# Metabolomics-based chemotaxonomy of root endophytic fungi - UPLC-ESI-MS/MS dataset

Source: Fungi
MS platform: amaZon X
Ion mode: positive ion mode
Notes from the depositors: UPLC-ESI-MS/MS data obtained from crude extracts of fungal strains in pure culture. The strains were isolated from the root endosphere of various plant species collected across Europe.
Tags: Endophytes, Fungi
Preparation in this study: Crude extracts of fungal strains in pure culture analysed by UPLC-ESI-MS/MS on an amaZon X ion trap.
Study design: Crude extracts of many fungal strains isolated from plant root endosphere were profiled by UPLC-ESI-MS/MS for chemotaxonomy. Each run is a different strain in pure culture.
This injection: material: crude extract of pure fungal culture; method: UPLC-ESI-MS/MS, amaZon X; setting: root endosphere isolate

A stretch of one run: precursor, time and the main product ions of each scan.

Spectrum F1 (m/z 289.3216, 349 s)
177.002	0.500
186.084	0.460
191.147	0.546
214.928	0.828
229.091	0.520
232.928	0.382
241.176	0.692
245.059	0.743
252.127	0.412
256.989	0.908
259.129	0.563
269.128	1.000
270.026	0.770
271.170	0.503

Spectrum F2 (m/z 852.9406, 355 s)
380.341	0.028
398.281	0.222
399.391	0.062
560.297	0.033
706.423	1.000
707.443	0.419
708.404	0.059
708.584	0.021

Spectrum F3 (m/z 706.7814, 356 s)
380.295	0.070
398.350	0.712
399.250	0.139
399.766	0.030
400.386	0.030
560.327	1.000
561.291	0.396
562.383	0.068
563.366	0.055
612.867	0.038

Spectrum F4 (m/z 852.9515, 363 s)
359.110	0.037
380.292	0.024
398.331	0.201
399.323	0.065
560.393	0.026
706.419	1.000
707.402	0.427
708.418	0.084
850.460	0.022

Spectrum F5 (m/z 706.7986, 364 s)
359.234	0.027
367.330	0.041
380.279	0.103
381.288	0.034
398.307	0.553
399.323	0.144
400.259	0.037
452.242	0.022
560.312	1.000
561.317	0.502
562.444	0.037
687.171	0.029
688.322	0.051
689.388	0.031

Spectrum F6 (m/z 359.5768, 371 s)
215.000	0.992
229.051	0.151
233.054	0.450
245.013	0.363
247.047	1.000
248.045	0.157
283.007	0.099
308.997	0.148
310.029	0.060
327.083	0.537
329.125	0.171
331.119	0.205
331.992	0.060
341.066	0.112

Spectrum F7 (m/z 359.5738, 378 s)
171.046	0.078
215.010	0.417
228.989	0.063
247.032	0.316
283.144	0.062
289.072	0.088
299.200	0.064
299.987	0.065
309.031	0.122
327.124	1.000
328.019	0.082
331.092	0.525
341.209	0.064
343.086	0.097

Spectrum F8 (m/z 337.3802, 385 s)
121.097	0.026
217.074	0.063
235.056	0.034
236.053	0.024
259.069	0.038
277.087	1.000
278.094	0.179
287.123	0.043
305.064	0.402
306.082	0.048
319.118	0.024

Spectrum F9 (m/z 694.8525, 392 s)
357.187	0.089
359.100	1.000
361.149	0.374
425.225	0.084
427.160	0.089
429.042	0.135
442.139	0.087
581.125	0.113
648.977	0.071
660.868	0.092
675.127	0.132
676.050	0.139
678.028	0.073
678.317	0.096

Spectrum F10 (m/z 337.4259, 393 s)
207.047	0.136
235.059	0.087
249.076	0.236
259.959	0.077
267.081	0.082
277.088	1.000
278.047	0.110
289.116	0.186
301.170	0.062
305.060	0.465
307.065	0.623
318.077	0.163
319.125	0.174
320.233	0.153

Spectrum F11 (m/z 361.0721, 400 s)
215.025	0.065
215.983	0.033
247.067	0.035
257.055	0.072
263.007	0.050
274.980	0.054
289.026	1.000
290.062	0.106
299.083	0.029
327.078	0.117
328.130	0.035
331.078	0.089
341.198	0.050
343.050	0.110

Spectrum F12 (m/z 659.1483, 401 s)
308.936	0.191
310.006	0.045
331.202	0.119
340.942	1.000
341.974	0.143
392.979	0.043
393.212	0.035
